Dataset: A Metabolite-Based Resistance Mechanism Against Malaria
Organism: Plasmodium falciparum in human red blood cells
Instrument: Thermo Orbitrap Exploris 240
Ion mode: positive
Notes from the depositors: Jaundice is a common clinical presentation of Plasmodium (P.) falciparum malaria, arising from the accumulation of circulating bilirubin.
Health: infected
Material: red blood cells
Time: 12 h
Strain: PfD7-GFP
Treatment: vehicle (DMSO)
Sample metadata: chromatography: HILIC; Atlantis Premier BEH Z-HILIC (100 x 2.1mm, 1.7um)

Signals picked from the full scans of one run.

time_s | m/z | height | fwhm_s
902 | 93.4574 | 6.4e4 | 6
903 | 759.4513 | 4.5e5 | 9
903 | 840.7761 | 2.1e5 | 17
903 | 857.3674 | 2.0e5 | 14
903 | 795.5250 | 1.9e5 | 26
903 | 688.5469 | 1.6e5 | 9
903 | 794.4717 | 1.3e5 | 32
903 | 758.1011 | 1.3e5 | 10
903 | 839.8313 | 1.1e5 | 12
903 | 794.1021 | 9.9e4 | 6
903 | 801.2592 | 6.7e4 | 7
904 | 889.5864 | 3.2e5 | 6
904 | 850.5025 | 2.2e5 | 15
904 | 842.8885 | 2.0e5 | 5
904 | 892.8789 | 1.9e5 | 5
904 | 805.8467 | 1.5e5 | 12
904 | 839.8875 | 1.5e5 | 17
904 | 756.5504 | 1.4e5 | 22
904 | 889.3500 | 1.0e5 | 9
905 | 839.4989 | 2.5e5 | 17
905 | 802.5229 | 1.9e5 | 6
905 | 793.8908 | 1.7e5 | 10
905 | 756.3993 | 1.6e5 | 27
905 | 836.2740 | 1.5e5 | 19
905 | 844.8872 | 1.5e5 | 11
905 | 887.5272 | 1.5e5 | 6
905 | 799.9969 | 1.4e5 | 14
905 | 885.3518 | 1.3e5 | 7
905 | 857.7689 | 1.2e5 | 8
905 | 850.1141 | 1.1e5 | 7
906 | 850.2808 | 2.9e5 | 6
906 | 846.6061 | 2.5e5 | 7
906 | 723.1915 | 2.3e5 | 25
906 | 779.5176 | 2.2e5 | 6
906 | 797.7364 | 1.8e5 | 17
906 | 779.7902 | 1.6e5 | 14
906 | 894.4072 | 1.6e5 | 7
906 | 893.5281 | 1.5e5 | 6
906 | 889.0555 | 1.2e5 | 9
906 | 891.3519 | 1.2e5 | 20
906 | 890.1751 | 1.1e5 | 22
906 | 899.1734 | 9.9e4 | 17
906 | 888.9386 | 1.9e5 | 13
907 | 802.3654 | 1.5e5 | 6
907 | 894.4675 | 1.4e5 | 17
907 | 802.1543 | 1.2e5 | 8
907 | 758.8990 | 1.1e5 | 7
908 | 889.7627 | 4.2e5 | 8
908 | 891.4111 | 2.0e5 | 36
908 | 842.8320 | 2.0e5 | 17
908 | 756.3503 | 1.9e5 | 16
908 | 888.7630 | 1.9e5 | 17
908 | 892.5857 | 1.7e5 | 11
908 | 723.2874 | 1.6e5 | 15
908 | 347.2283 | 1.5e5 | 11
908 | 836.4412 | 1.4e5 | 8
908 | 840.0538 | 1.4e5 | 6
908 | 793.8402 | 1.3e5 | 9
908 | 845.8302 | 1.3e5 | 13
908 | 813.0576 | 1.1e5 | 9
908 | 889.4103 | 1.0e5 | 6
908 | 802.1014 | 1.0e5 | 11
909 | 896.6430 | 1.9e5 | 29
909 | 840.1104 | 1.8e5 | 12
909 | 885.6314 | 1.7e5 | 9
909 | 857.2670 | 1.6e5 | 10
909 | 802.2074 | 1.5e5 | 33
909 | 837.4407 | 1.4e5 | 8
909 | 885.7978 | 1.3e5 | 6
909 | 802.4177 | 1.3e5 | 8
909 | 887.8787 | 1.2e5 | 10
909 | 758.0507 | 1.2e5 | 7
910 | 805.6346 | 2.8e5 | 9
910 | 887.2907 | 2.5e5 | 8
910 | 842.7770 | 2.4e5 | 9
910 | 889.5270 | 2.3e5 | 9
910 | 813.1619 | 2.3e5 | 6
910 | 842.8869 | 1.6e5 | 4
910 | 794.3677 | 1.5e5 | 18
910 | 858.2808 | 1.4e5 | 29
910 | 885.5779 | 1.3e5 | 32
910 | 892.4667 | 1.2e5 | 13
910 | 888.8787 | 1.1e5 | 7
910 | 896.7027 | 1.1e5 | 11
910 | 843.1098 | 1.1e5 | 8
910 | 848.0512 | 8.9e4 | 8
911 | 844.1065 | 2.2e5 | 6
911 | 756.6001 | 2.0e5 | 20
911 | 843.1647 | 1.7e5 | 19
911 | 758.2999 | 1.6e5 | 32
911 | 842.9429 | 1.6e5 | 11
911 | 794.1016 | 1.6e5 | 13
911 | 762.3488 | 1.4e5 | 12
911 | 759.7020 | 1.3e5 | 6
911 | 893.7011 | 1.2e5 | 24
912 | 840.6104 | 4.1e5 | 15
912 | 125.9860 | 3.8e5 | 193
912 | 794.9990 | 2.0e5 | 8
912 | 886.4078 | 1.9e5 | 19
912 | 800.2610 | 1.8e5 | 7
